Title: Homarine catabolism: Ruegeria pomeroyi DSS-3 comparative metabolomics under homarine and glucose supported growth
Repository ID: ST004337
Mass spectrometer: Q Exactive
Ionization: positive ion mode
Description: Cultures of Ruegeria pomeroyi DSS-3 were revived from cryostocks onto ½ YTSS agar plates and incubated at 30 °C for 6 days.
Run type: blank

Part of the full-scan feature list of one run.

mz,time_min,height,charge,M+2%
650.4999,14.31,4.0e4,-,-
825.4674,14.34,1.9e4,-,-
94.5459,14.34,1.9e4,-,-
882.9659,14.36,1.9e4,1,-
712.9527,14.38,5.2e4,-,-
827.9458,14.38,2.7e4,-,-
714.9486,14.39,1.5e4,-,-
602.9138,14.41,2.8e4,-,-
700.8691,14.41,2.8e4,-,-
601.8515,14.41,2.1e4,-,-
717.9067,14.41,1.8e4,-,-
355.3681,14.41,1.8e4,-,-
716.8448,14.41,1.7e4,-,-
215.0809,14.42,1.3e5,-,-
470.8813,14.42,6.1e4,-,-
372.9264,14.42,4.4e4,-,-
486.8581,14.42,2.9e4,-,-
585.8747,14.42,2.8e4,-,-
240.1423,14.42,2.8e4,-,-
487.9205,14.42,2.4e4,-,-
472.8780,14.42,2.2e4,-,-
705.8229,14.42,1.8e4,-,-
492.8757,14.42,1.7e4,-,-
396.9139,14.44,6.3e4,-,-
475.8364,14.44,3.2e4,-,-
607.8693,14.44,1.7e4,-,-
590.8292,14.44,1.7e4,-,-
398.9105,14.44,1.6e4,-,-
236.8898,14.44,1.4e4,-,-
220.9157,14.46,4.1e4,-,-
412.8906,14.46,3.4e4,-,-
240.9060,14.46,2.0e4,-,-
183.9651,14.47,1.1e5,-,-
257.9325,14.47,8.3e4,-,-
322.9464,14.47,7.5e4,1,-
278.8618,14.47,6.1e4,-,-
158.9125,14.47,5.4e4,-,-
338.9240,14.47,4.7e4,-,-
401.8692,14.47,3.8e4,1,-
417.8458,14.47,3.2e4,-,-
340.8652,14.47,2.0e4,-,-
377.8818,14.47,1.7e4,-,-
273.9063,14.47,1.6e4,-,-
138.0913,14.49,6.2e4,-,-
382.8371,14.49,4.4e4,-,-
398.8113,14.49,2.3e4,-,-
141.0738,14.49,1.7e4,-,-
89.0351,14.49,1.6e4,-,-
360.9055,14.49,1.6e4,-,-
144.9344,14.49,1.5e4,-,-
270.1482,14.51,2.9e4,-,-
319.8785,14.51,1.9e4,-,-
262.8879,14.52,1.5e5,-,-
105.0744,14.52,4.2e4,-,-
303.9019,14.52,3.8e4,-,-
226.9763,14.52,2.6e4,-,-
297.8974,14.52,2.4e4,-,-
281.9199,14.52,1.8e4,-,-
341.8602,14.52,1.6e4,-,-
480.7914,14.52,1.5e4,-,-
240.9571,14.54,7.2e4,-,-
242.9897,14.54,2.3e4,-,-
325.8837,14.55,2.1e4,-,-
299.9811,14.55,1.8e4,-,-
324.9431,14.55,1.7e4,-,-
284.8697,14.57,2.9e4,-,-
423.8509,14.57,2.0e4,-,-
356.0757,14.57,1.9e4,-,-
90.0555,14.57,1.9e4,-,-
264.8837,14.57,1.7e4,-,-
108.0577,14.57,1.5e4,-,-
224.9790,14.59,1.5e5,1,-
225.9422,14.59,1.8e4,-,-
300.8436,14.59,1.6e4,-,-
105.0427,14.62,6.1e4,-,-
239.9232,14.62,5.1e4,-,-
344.9281,14.62,2.4e4,-,-
282.9696,14.64,2.8e4,1,-
281.9831,14.64,2.3e4,-,-
357.9175,14.64,1.8e4,-,-
158.0812,14.64,1.5e4,-,-
266.0056,14.65,2.9e4,-,-
223.9450,14.67,9.6e4,1,-
86.0606,14.69,7.8e4,-,-
133.0761,14.70,1.6e4,-,-
188.1281,14.70,1.5e4,-,-
180.8944,14.72,5.3e4,-,-
143.0484,14.72,3.7e4,-,-
87.0923,14.72,3.3e4,-,-
220.8869,14.72,1.8e4,-,-
298.9470,14.74,3.0e4,-,-
222.9111,14.75,4.3e4,-,-
238.8886,14.75,1.5e4,-,-
256.1655,14.75,1.5e4,-,-
141.0004,14.77,6.9e4,-,-
379.8994,14.80,2.2e4,-,-
193.1587,14.80,1.6e4,-,-
204.9130,14.82,3.0e4,-,-
234.0770,14.88,5.3e4,-,-
250.1779,14.93,1.7e4,-,-
63.0642,15.00,2.8e4,-,-
132.1020,15.03,1.9e4,-,-
87.0923,15.05,4.9e4,-,-
111.0920,15.05,3.3e4,-,-
105.0451,15.05,2.6e4,-,-
261.1210,15.05,2.4e4,-,-
126.1028,15.05,2.4e4,-,-
146.0932,15.05,2.2e4,-,-
99.0921,15.05,2.1e4,-,-
131.0816,15.05,1.6e4,-,-
127.0504,15.05,1.6e4,-,-
343.1538,15.06,1.5e4,-,-
112.0621,15.09,4.2e4,-,-
268.8935,15.11,1.6e4,-,-
181.0114,15.11,1.5e4,-,-
120.0559,15.12,1.5e4,-,-
60.0564,15.14,2.8e4,-,-
141.0004,15.17,7.5e4,-,-
154.0862,15.17,1.7e4,-,-
367.0939,15.24,3.3e4,-,-
108.0575,15.24,1.9e4,-,-
111.0808,15.25,1.9e4,-,-
156.9907,15.25,1.8e4,-,-
104.1074,15.27,2.4e4,-,-
124.0759,15.27,1.6e4,-,-
149.1033,15.33,1.5e4,-,-
126.0915,15.35,1.6e4,-,-
147.9838,15.35,1.5e4,-,-
78.9563,15.38,4.3e4,-,-
141.0005,15.39,7.6e4,-,-
281.9354,15.41,2.0e4,-,-
184.9200,15.43,1.4e4,-,-
199.1693,15.46,1.6e4,-,-
164.1262,15.49,7.5e4,-,-
108.0565,15.49,1.5e4,-,-
125.0963,15.49,1.5e4,-,-
97.0845,15.49,1.5e4,-,-
128.0820,15.52,1.4e4,-,-
98.0969,15.54,1.6e4,-,-
154.9903,15.57,6.1e4,-,-
87.0923,15.57,5.7e4,-,-
167.1067,15.57,1.7e4,-,-
150.1126,15.60,2.6e4,-,-
120.9725,15.63,1.0e5,-,-
149.1122,15.63,3.9e4,-,-
300.9433,15.63,1.4e4,-,-
144.1020,15.65,1.6e4,-,-
216.0953,15.65,1.6e4,-,-
169.0860,15.65,1.5e4,-,-
94.0456,15.68,1.3e5,-,-
80.0501,15.68,8.6e4,-,-
218.9364,15.68,2.1e4,-,-
114.5587,15.68,2.0e4,-,-
166.1356,15.71,9.1e4,-,-
143.0484,15.71,4.4e4,-,-
316.1883,15.71,2.6e4,-,-
94.5474,15.71,1.8e4,-,-
149.1034,15.73,1.6e4,-,-
300.9766,15.74,4.3e4,-,-
168.9461,15.74,2.9e4,-,-
134.0935,15.76,2.2e4,-,-
139.0502,15.77,1.7e4,-,-
132.0770,15.77,1.6e4,-,-
87.0923,15.79,9.0e4,-,-
126.1028,15.79,2.5e4,-,-
156.9906,15.79,1.9e4,-,-
128.0820,15.79,1.6e4,-,-
117.1025,15.80,1.6e4,-,-
294.9725,15.80,1.5e4,-,-
314.1466,15.82,1.5e4,-,-
165.0636,15.84,1.5e4,-,-
135.1017,15.84,1.5e4,-,-
62.9825,15.85,1.2e5,-,-
264.9214,15.85,1.7e4,-,-
120.0559,15.87,1.5e4,-,-
252.0455,15.90,2.7e4,-,-
96.0813,15.90,1.6e4,-,-
95.0496,15.91,4.1e4,-,-
315.9200,15.93,1.8e4,-,-
144.1383,15.93,1.5e4,-,-
136.1121,15.96,1.4e5,-,-
112.0621,15.96,3.6e4,-,-
140.9591,15.96,2.4e4,-,-
165.0305,15.96,1.5e4,-,-
85.0766,15.98,8.1e4,-,-
258.9164,15.98,2.0e4,-,-
147.9837,15.98,1.8e4,-,-
277.0978,15.99,1.7e4,-,-
240.9184,15.99,1.5e4,-,-
144.9275,16.01,1.2e5,-,-
299.9426,16.01,3.7e4,-,-
317.0781,16.01,1.5e4,-,-
278.9949,16.03,3.7e4,-,-
166.1390,16.03,2.9e4,-,-
218.8956,16.03,2.6e4,-,-
183.0781,16.03,2.1e4,-,-
184.9200,16.03,1.6e4,-,-
220.9254,16.03,1.6e4,-,-
87.0922,16.04,6.3e4,-,-
142.9482,16.04,2.1e4,-,-
